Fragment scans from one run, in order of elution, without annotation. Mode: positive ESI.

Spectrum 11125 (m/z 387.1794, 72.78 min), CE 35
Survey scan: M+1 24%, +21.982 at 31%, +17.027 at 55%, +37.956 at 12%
#Peak m/z	norm. int.
118.9979	29
127.0251	38
136.9979	10
144.9575	9
203.0530	9
233.0341	20
245.1181	15
262.9637	55
265.1828	31
281.0359	100
340.3394	7
341.2984	5
368.3918	9
369.2138	14

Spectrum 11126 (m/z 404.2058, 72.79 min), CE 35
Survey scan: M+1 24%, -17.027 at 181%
#Peak m/z	norm. int.
341.3139	7
385.3495	2
387.0453	100

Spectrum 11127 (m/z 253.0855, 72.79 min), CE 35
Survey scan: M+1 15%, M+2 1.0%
#Peak m/z	norm. int.
129.0343	8
150.9762	100
152.0226	11
179.2023	3
185.1175	3
197.1927	6
225.1667	10
238.1750	13
239.0911	3
251.0835	3

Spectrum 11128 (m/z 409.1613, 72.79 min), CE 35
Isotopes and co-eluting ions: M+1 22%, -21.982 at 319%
#Peak m/z	norm. int.
255.1295	3
269.2357	4
289.2243	74
310.3870	4
315.1647	3
349.3181	4
351.3039	4
373.3673	5
379.1954	6
381.4575	4
385.3296	3
390.4545	100
391.3518	65
400.2258	4

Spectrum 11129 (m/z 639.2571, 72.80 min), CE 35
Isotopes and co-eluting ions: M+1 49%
#Peak m/z	norm. int.
232.7896	9
253.1835	42
255.0513	10
313.2201	13
370.9413	10
533.3646	8
571.7061	11
593.7554	12
597.5654	7
603.2777	9
620.5508	27
621.2260	100
622.3091	24
629.9095	7

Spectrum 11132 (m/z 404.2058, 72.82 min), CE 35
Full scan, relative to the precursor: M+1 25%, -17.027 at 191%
#Peak m/z	norm. int.
385.3686	4
387.0936	100

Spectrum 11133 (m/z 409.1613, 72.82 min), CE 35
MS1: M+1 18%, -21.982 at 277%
#Peak m/z	norm. int.
229.2803	3
251.2528	4
259.8713	3
289.0640	58
315.2910	3
348.3412	3
349.3037	6
351.2993	5
365.4458	4
367.3397	6
379.3873	6
386.1068	5
390.4429	100
391.3491	58

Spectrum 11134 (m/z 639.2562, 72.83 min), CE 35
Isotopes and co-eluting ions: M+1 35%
#Peak m/z	norm. int.
253.1943	81
386.4036	8
387.1028	10
424.0916	10
504.8012	11
531.8433	8
550.4510	8
552.6110	13
577.5014	8
595.5557	14
620.5632	22
621.3819	100
623.6831	9
630.8347	8

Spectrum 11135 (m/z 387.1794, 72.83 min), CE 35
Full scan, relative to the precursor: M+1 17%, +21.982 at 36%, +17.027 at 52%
#Peak m/z	norm. int.
119.0917	30
127.0812	50
128.0736	22
144.9608	22
233.1056	26
234.2439	20
246.1346	17
263.0587	33
263.9932	51
281.0443	63
282.1404	100
315.0463	19
369.4036	56
370.2372	74

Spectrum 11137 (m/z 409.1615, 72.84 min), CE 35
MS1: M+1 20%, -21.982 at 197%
#Peak m/z	norm. int.
253.3150	3
289.1956	48
324.8311	3
332.3990	4
349.2482	8
353.3586	4
363.2707	3
367.7535	3
372.3727	5
373.2574	3
379.0984	4
381.1476	3
390.4214	100
391.3979	57

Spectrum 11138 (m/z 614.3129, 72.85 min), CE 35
#Peak m/z	norm. int.
387.4261	17
398.3773	17
494.8502	16
520.0661	18
550.9979	18
553.2735	19
567.9103	35
570.8546	25
572.6411	22
578.2422	33
588.9890	32
590.9018	16
595.4770	38
596.3466	100

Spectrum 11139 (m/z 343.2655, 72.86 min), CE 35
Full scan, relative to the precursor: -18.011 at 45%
#Peak m/z	norm. int.
307.3131	5
325.3151	100

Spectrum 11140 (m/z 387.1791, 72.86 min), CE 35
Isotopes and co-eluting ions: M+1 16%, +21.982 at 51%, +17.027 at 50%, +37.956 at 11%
#Peak m/z	norm. int.
126.9481	30
128.0707	15
233.9953	21
264.2063	43
265.1111	17
266.0634	23
281.2462	54
282.1502	60
332.2592	14
339.3179	18
341.3866	35
369.2271	39
370.3439	100
371.2202	23

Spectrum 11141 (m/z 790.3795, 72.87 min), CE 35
#Peak m/z	norm. int.
286.7250	17
483.5330	20
511.0668	20
517.2661	25
553.8682	24
702.2259	26
725.6321	17
743.5902	23
744.4047	47
752.5950	15
757.6600	70
772.1923	100
772.8216	44
773.4361	23

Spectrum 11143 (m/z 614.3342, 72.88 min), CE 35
#Peak m/z	norm. int.
287.9018	14
309.1909	12
479.4934	15
497.0168	14
507.7072	11
533.2349	19
553.5830	16
568.1608	40
571.8314	15
577.4830	38
591.0811	34
592.5558	23
596.0441	100
597.1876	18

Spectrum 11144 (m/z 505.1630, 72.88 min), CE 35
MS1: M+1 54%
#Peak m/z	norm. int.
253.1930	42
312.9296	12
370.8314	12
417.4312	12
427.4392	11
431.6840	14
442.1451	11
459.6530	21
461.1973	21
469.4301	26
487.4025	100
488.9583	11
493.1103	15
496.4254	11

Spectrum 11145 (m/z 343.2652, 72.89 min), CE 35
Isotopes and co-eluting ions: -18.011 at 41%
#Peak m/z	norm. int.
307.1389	5
325.3680	100

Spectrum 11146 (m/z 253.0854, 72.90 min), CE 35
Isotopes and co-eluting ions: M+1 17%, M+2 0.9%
#Peak m/z	norm. int.
128.9660	6
129.9993	9
151.0883	69
151.9884	100
153.0127	19
168.2110	4
169.0780	5
180.1537	5
198.1056	13
212.0689	4
226.1196	21
237.1048	11
239.0912	25
239.8938	4

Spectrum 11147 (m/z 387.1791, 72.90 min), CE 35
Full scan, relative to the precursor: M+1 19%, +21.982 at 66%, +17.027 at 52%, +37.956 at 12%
#Peak m/z	norm. int.
119.0061	31
127.0863	24
262.9776	34
264.1509	24
265.0940	19
266.1690	17
281.1973	30
282.0620	34
296.3298	89
329.2616	14
342.3073	23
369.3018	57
370.2572	100
379.9477	16

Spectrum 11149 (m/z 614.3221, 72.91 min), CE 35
#Peak m/z	norm. int.
449.3998	9
488.2101	11
497.7142	10
524.8962	12
550.2379	13
555.3321	13
573.2562	12
577.6680	15
584.4573	13
591.1580	12
595.5685	21
596.3818	100
597.4871	56
605.5021	14

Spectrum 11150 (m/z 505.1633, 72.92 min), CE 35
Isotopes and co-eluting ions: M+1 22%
#Peak m/z	norm. int.
253.1169	63
279.1946	9
303.3641	24
310.3876	9
319.2049	17
375.2939	12
415.4874	12
459.0409	11
469.4596	17
470.3653	11
472.8355	14
486.3462	70
487.3103	100
496.3888	22

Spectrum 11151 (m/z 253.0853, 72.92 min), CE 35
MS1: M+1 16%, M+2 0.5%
#Peak m/z	norm. int.
130.1056	10
150.9973	72
152.0501	100
153.0142	22
168.1598	6
180.0509	9
186.1618	4
198.0762	7
219.2433	4
226.1978	19
227.1912	4
238.1196	6
239.1356	17
240.2089	8

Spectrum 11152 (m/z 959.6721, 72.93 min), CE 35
#Peak m/z	norm. int.
455.3226	43
655.6727	58
707.2874	100
786.2259	40
787.8840	51
824.6068	43
862.1261	50
907.5509	39
923.7775	61
925.7780	57
942.3838	74
943.6630	40
947.1250	51
950.9556	89

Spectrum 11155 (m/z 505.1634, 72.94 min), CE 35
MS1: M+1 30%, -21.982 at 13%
#Peak m/z	norm. int.
235.2278	13
253.2149	100
264.2406	14
355.4257	9
369.8414	10
444.7214	8
459.4145	14
466.4821	16
469.5024	16
477.1591	10
480.5069	13
486.4332	33
487.3714	65
496.0677	18

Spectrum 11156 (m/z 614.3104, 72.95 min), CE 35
#Peak m/z	norm. int.
288.2955	13
337.2146	23
343.9061	9
470.3534	9
488.4355	32
526.6624	10
561.7493	9
567.8265	23
578.6851	19
579.3845	10
595.3322	55
596.2956	100
596.9749	16
597.6100	18

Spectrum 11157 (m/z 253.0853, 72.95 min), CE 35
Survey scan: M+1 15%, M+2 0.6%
#Peak m/z	norm. int.
129.0597	5
130.0748	6
151.0763	89
152.0731	100
153.1037	30
167.1050	5
180.1053	5
198.1647	7
199.2116	5
226.1694	11
227.1074	8
237.0831	6
239.0190	24
240.2577	9

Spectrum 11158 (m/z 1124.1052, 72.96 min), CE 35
#Peak m/z	norm. int.
375.2364	22
647.4673	54
667.1226	38
827.7985	19
855.6774	33
879.1503	91
883.5737	18
891.9788	69
893.0752	28
900.5979	32
991.9177	100
1016.7112	39
1053.0181	47
1087.0510	41

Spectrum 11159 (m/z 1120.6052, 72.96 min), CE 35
#Peak m/z	norm. int.
671.5103	22
679.1974	27
789.7296	16
855.6000	4
890.2382	15
949.3837	7
990.1182	100
1062.1306	13
1093.5455	8
1099.4656	50
1102.7429	13

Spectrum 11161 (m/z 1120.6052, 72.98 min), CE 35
#Peak m/z	norm. int.
663.6539	25
753.8033	31
867.4926	100
878.2228	24
890.1547	28
990.0206	60
1016.0055	47
1022.7588	36
1065.6510	82
1069.9448	88
1074.8813	23
1102.3335	63
1114.8862	73

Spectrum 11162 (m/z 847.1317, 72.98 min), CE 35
#Peak m/z	norm. int.
396.4836	4
594.0853	100
595.1885	82
596.2320	30
611.7665	4
720.1451	4
721.1260	9
768.3306	4
786.6108	4
800.4251	5
823.2925	7
828.5051	8
829.2127	11
841.7844	3

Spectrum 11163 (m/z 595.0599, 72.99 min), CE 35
#Peak m/z	norm. int.
307.1105	3
343.0295	100
359.9970	4
360.8328	6

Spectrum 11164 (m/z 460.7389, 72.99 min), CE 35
#Peak m/z	norm. int.
253.1027	17
321.6682	13
334.1035	16
356.7700	18
396.4148	15
397.3558	40
398.3640	16
401.3722	29
414.1887	41
415.0058	17
417.0768	15
425.0389	15
442.2658	100
443.2997	37

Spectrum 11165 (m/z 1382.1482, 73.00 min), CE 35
#Peak m/z	norm. int.
647.5631	33
1096.1337	60
1165.1240	36
1325.2238	85
1339.9990	100

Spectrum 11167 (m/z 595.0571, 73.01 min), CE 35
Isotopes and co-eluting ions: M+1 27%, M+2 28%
#Peak m/z	norm. int.
307.0798	3
343.0702	100

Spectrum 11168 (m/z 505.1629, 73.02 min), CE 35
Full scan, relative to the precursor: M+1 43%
#Peak m/z	norm. int.
253.1644	38
254.0844	42
255.2032	15
266.0508	12
304.3255	13
311.2083	12
313.3918	20
356.2059	13
388.4542	15
462.4449	23
469.3153	22
470.1355	21
487.5429	100
488.4640	51

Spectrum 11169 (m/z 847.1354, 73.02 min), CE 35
#Peak m/z	norm. int.
342.1850	4
343.1641	2
594.1376	48
595.1481	100
596.2157	27
630.4216	2
711.7644	3
720.0906	3
720.9422	4
800.3468	6
828.7166	7
829.4997	3

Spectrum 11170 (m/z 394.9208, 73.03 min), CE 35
#Peak m/z	norm. int.
185.1541	2
268.1465	3
307.3701	3
317.2981	2
337.1759	3
348.2230	4
349.3600	3
352.9861	25
354.0746	19
359.1553	2
377.3358	100

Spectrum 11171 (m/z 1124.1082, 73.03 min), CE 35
#Peak m/z	norm. int.
709.5861	25
753.8193	5
758.5991	5
760.5813	14
778.2670	20
779.2582	9
781.3257	13
782.0048	7
808.1403	12
843.4362	32
880.3643	32
892.2671	100
1088.6177	16
1121.7549	22

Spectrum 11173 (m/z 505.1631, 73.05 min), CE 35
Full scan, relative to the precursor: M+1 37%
#Peak m/z	norm. int.
253.2369	100
254.0242	92
255.3029	13
313.2637	32
379.4295	14
406.7541	24
447.7176	21
450.1232	16
460.0711	52
464.7556	18
474.2269	15
487.3220	80
488.4491	45
489.2769	14

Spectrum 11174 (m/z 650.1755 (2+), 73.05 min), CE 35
#Peak m/z	norm. int.
352.1118	2
397.4424	6
398.0767	20
524.1297	100
604.2088	3
631.4213	3

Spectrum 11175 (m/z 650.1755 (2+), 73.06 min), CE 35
#Peak m/z	norm. int.
398.0277	8
524.2944	100

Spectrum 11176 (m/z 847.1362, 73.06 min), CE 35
#Peak m/z	norm. int.
342.9787	3
508.5678	2
563.4476	3
593.3463	6
594.2457	53
595.1153	100
596.2287	36
672.6022	2
720.5344	8
740.1416	3
763.0618	3
811.6680	2
828.2695	3
829.0627	3

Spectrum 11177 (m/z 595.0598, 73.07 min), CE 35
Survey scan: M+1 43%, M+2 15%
#Peak m/z	norm. int.
307.1425	3
343.0211	100

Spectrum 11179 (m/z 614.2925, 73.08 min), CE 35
#Peak m/z	norm. int.
253.0797	31
254.0932	15
342.0705	14
343.9946	26
360.8943	23
417.2819	25
487.9523	100
553.5605	18
566.2850	22
568.4620	44
595.3159	34
596.2473	92
597.0976	41
598.4119	19

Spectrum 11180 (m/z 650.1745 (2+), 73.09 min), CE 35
#Peak m/z	norm. int.
352.0865	2
397.4293	3
398.1342	18
524.1263	100
604.0514	3

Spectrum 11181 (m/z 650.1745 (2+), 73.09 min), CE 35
#Peak m/z	norm. int.
398.1523	8
524.2225	100

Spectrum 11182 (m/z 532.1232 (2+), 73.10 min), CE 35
#Peak m/z	norm. int.
406.1287	100
406.8475	4
425.8486	2

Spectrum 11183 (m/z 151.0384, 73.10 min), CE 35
#Peak m/z	norm. int.
67.0325	7
78.9608	22
88.9091	8
93.0783	3
95.0070	45
106.8869	81
109.0336	7
109.9338	6
123.0457	92
124.9711	6
133.1174	100
147.8265	2

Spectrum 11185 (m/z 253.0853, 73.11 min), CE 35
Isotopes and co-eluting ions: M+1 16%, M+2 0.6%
#Peak m/z	norm. int.
128.9244	15
151.0566	100
151.9844	15
166.9602	6
179.0828	3
209.9759	4
225.1073	7
234.8851	2
238.1351	17
238.9951	2

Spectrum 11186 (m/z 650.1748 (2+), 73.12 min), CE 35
#Peak m/z	norm. int.
398.0765	8
524.1953	100

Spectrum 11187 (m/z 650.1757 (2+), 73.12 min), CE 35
#Peak m/z	norm. int.
352.1989	2
397.4521	3
398.0951	22
524.1780	100
604.0810	2

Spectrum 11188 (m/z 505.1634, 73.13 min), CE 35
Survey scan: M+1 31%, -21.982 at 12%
#Peak m/z	norm. int.
253.2110	100
254.2723	80
255.0698	16
309.2606	10
313.0991	8
374.3900	8
406.2783	10
409.9225	14
447.3839	10
461.1843	8
462.3624	8
469.9198	12
487.4804	39
488.4022	38

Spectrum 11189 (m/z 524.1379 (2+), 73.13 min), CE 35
#Peak m/z	norm. int.
398.3326	100
407.0204	2
418.4673	2

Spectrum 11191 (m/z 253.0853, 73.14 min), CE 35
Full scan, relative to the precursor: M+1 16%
#Peak m/z	norm. int.
102.8854	3
129.0538	15
129.9470	4
150.9819	100
152.0125	9
167.0939	5
197.0926	7
238.1910	21
238.8400	3

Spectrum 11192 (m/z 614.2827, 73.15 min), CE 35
#Peak m/z	norm. int.
253.2286	100
344.1086	57
361.1456	22
383.4213	19
487.0916	39
488.0134	99
496.5247	36
525.3626	23
551.1021	20
568.5068	62
586.1108	25
595.8257	97
597.1626	75
599.8853	40

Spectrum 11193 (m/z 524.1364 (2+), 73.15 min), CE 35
#Peak m/z	norm. int.
398.3282	100
418.3003	2

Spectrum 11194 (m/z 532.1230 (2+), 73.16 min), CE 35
#Peak m/z	norm. int.
406.1448	100
406.7872	4

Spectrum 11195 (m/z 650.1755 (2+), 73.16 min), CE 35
#Peak m/z	norm. int.
398.0289	6
524.3594	100

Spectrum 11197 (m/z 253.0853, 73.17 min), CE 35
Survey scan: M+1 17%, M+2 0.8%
#Peak m/z	norm. int.
129.0215	11
151.0009	100
152.0553	8
166.1815	3
167.1214	4
169.1392	3
179.0923	9
185.2221	3
197.1263	4
223.9912	2
225.2423	14
238.0304	14

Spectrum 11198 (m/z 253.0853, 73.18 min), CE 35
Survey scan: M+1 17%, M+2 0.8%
#Peak m/z	norm. int.
129.0534	8
150.9826	100
152.0240	25
183.0689	3
197.0827	5
225.1533	12
235.0012	3
238.1714	17
239.0322	15
251.0988	4

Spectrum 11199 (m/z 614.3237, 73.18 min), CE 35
#Peak m/z	norm. int.
253.2496	56
254.1587	55
344.1677	36
362.1895	43
478.9974	44
479.7198	25
509.0175	30
567.8032	81
568.7191	38
577.9385	28
590.9818	45
595.6189	81
596.3207	100
597.3751	81

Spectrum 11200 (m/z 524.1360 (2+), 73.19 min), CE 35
#Peak m/z	norm. int.
398.3467	100
418.3309	3

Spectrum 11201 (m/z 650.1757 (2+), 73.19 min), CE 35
#Peak m/z	norm. int.
398.1013	7
524.2964	100

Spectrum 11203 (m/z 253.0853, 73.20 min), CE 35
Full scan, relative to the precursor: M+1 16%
#Peak m/z	norm. int.
103.0890	3
105.0577	5
150.9759	100
152.0514	17
152.9522	3
169.1592	3
185.1411	4
225.1976	5
238.1437	17
239.1796	5

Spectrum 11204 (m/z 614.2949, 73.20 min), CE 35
#Peak m/z	norm. int.
253.2090	26
307.3782	17
344.1656	18
362.1927	21
487.4946	46
488.2491	14
567.4607	16
582.5591	16
586.1076	15
587.2950	13
590.7855	11
595.8694	100
596.6425	53
597.5495	12

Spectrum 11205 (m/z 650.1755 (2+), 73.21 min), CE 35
#Peak m/z	norm. int.
398.0565	7
524.3326	100

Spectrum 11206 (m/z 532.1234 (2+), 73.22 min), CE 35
#Peak m/z	norm. int.
406.0997	100
406.7377	5

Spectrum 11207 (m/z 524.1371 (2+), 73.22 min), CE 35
#Peak m/z	norm. int.
398.4075	100

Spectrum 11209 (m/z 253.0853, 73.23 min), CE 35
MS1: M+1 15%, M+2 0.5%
#Peak m/z	norm. int.
129.0543	13
141.1489	4
151.0530	100
151.9991	26
153.1292	3
166.8908	4
167.9349	4
185.1168	3
198.1421	5
225.0358	6
238.0136	20
239.2031	5

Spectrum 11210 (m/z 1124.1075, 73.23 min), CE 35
#Peak m/z	norm. int.
322.1287	41
535.0898	23
765.3943	27
872.0363	23
879.0521	21
890.1749	33
991.1710	65
992.0222	44
993.1273	29
997.5996	100
1066.0479	34
1081.0426	47
1085.7219	36
1091.6713	68

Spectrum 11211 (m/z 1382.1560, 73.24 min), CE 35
#Peak m/z	norm. int.
814.7509	65
1128.5938	100
1211.1316	29
1310.8057	45
1382.1530	52

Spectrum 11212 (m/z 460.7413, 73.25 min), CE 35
#Peak m/z	norm. int.
227.2231	12
253.2401	41
386.3333	20
389.3111	13
397.3560	13
398.3045	11
414.0681	35
415.1444	31
417.1328	35
424.9717	28
433.2879	11
442.2449	81
443.3084	100
451.5192	16

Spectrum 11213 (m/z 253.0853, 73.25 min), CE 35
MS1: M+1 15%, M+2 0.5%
#Peak m/z	norm. int.
103.0869	3
105.0503	2
128.9890	6
150.9833	100
152.0378	7
169.1338	3
179.1939	3
197.2110	2
225.0919	16
238.1462	16
239.1006	2

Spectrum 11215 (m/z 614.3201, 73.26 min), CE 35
#Peak m/z	norm. int.
253.1891	41
287.0573	13
315.2545	8
344.1751	21
362.0872	19
479.1862	8
487.4109	26
488.4281	18
568.3067	34
569.4766	10
587.1381	9
595.9778	100
596.8304	19
605.4836	16

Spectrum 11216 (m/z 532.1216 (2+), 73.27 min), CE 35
#Peak m/z	norm. int.
406.1627	100
406.8134	39

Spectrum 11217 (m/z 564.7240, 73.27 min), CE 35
#Peak m/z	norm. int.
237.0190	7
253.1856	100
295.1131	20
296.8372	4
309.3027	4
311.1531	6
312.1765	12
313.2042	22
331.2147	3
438.2139	4
518.9903	3
545.4757	4
546.6254	20
547.4219	92

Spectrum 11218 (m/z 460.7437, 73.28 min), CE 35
#Peak m/z	norm. int.
253.0759	38
387.3071	11
397.3359	9
414.0929	34
415.1345	21
416.9336	38
419.2479	10
424.4457	22
425.1907	12
435.5323	12
437.9577	10
442.2427	100
443.1653	85
443.8355	26

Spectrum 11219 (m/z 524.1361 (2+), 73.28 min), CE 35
#Peak m/z	norm. int.
398.2038	100
398.8135	51
418.1680	4

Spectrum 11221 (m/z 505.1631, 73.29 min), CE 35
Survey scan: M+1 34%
#Peak m/z	norm. int.
253.2164	100
401.4412	3
424.0887	3
459.2767	4
486.3343	7
487.2618	6
496.2951	4

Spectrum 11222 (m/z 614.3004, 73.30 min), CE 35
#Peak m/z	norm. int.
253.1231	35
307.7905	15
344.0358	37
362.0605	27
487.1089	34
487.7809	50
568.2036	26
569.2937	17
571.1224	24
576.3945	23
590.9802	29
595.5059	40
596.1683	100
597.3572	58

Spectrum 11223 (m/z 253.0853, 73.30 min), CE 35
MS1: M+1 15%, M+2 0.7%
#Peak m/z	norm. int.
104.0697	5
129.0810	11
130.0178	14
131.1216	6
151.0044	98
151.9416	100
153.0674	19
168.1326	6
180.0480	5
197.9626	19
225.7859	13
226.9749	8
239.1634	42
240.1665	7

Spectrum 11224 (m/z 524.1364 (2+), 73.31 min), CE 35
#Peak m/z	norm. int.
398.3576	100
399.2380	2

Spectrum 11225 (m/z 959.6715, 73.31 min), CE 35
#Peak m/z	norm. int.
416.3740	13
644.3580	11
687.7453	9
689.1489	11
705.9162	9
707.2120	60
811.2822	28
825.1691	17
833.9838	13
901.7283	26
913.1816	100
913.9000	18
938.0933	37
941.6830	58

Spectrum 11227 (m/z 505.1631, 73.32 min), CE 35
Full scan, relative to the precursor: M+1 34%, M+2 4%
#Peak m/z	norm. int.
249.2657	3
253.1650	100
254.8504	4
295.2423	3
309.3339	5
310.7327	4
429.3976	3
447.4774	3
463.7435	2
477.2954	9
486.7144	6
487.5539	24
489.3101	3
495.7074	4

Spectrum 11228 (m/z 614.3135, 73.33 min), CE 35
#Peak m/z	norm. int.
253.1059	33
254.1759	13
307.3052	11
343.9670	14
427.3038	14
439.3499	14
498.3605	12
567.7346	21
568.4430	18
569.5311	17
578.7231	35
590.9022	22
596.1549	100
597.1309	17

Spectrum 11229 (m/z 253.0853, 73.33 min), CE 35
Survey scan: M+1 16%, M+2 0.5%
#Peak m/z	norm. int.
129.0230	22
130.0365	22
151.0462	94
151.9933	100
152.9785	23
167.1927	6
167.9597	6
180.0348	11
185.9891	6
198.1387	20
208.1570	10
226.2249	20
237.2387	7
239.1253	28

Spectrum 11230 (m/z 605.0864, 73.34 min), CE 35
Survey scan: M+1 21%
#Peak m/z	norm. int.
307.0220	5
309.1075	14
351.1077	2
352.2267	11
353.0690	100
370.2290	3
559.2695	3
561.2192	2

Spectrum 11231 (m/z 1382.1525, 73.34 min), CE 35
#Peak m/z	norm. int.
665.6796	100
705.5889	93

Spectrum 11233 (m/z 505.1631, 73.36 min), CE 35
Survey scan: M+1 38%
#Peak m/z	norm. int.
253.1072	100
269.0302	2
342.8339	2
379.2000	3
380.3332	3
389.3260	4
415.4624	4
419.4809	2
427.1819	3
444.4516	2
463.5291	2
469.3835	6
487.3550	35
498.5066	3

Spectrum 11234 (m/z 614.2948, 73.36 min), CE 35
#Peak m/z	norm. int.
253.0063	55
342.0957	19
344.0912	46
464.2152	14
487.0115	19
487.8524	19
568.1196	46
569.3989	44
570.2150	13
586.6933	14
590.6630	23
595.4449	47
596.1620	100
597.2907	22

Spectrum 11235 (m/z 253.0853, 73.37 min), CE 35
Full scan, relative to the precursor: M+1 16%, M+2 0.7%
#Peak m/z	norm. int.
128.8577	5
129.9980	8
150.9816	67
152.0276	100
152.9933	31
156.1330	4
183.0594	2
198.1352	7
225.9202	14
226.7762	3
238.0153	3
239.1899	34
240.1700	3
241.1875	4

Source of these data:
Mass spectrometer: LTQ-FT (Thermo Fisher Scientific)
Run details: a blank or control run
Study: LC-MS analysis of parsley
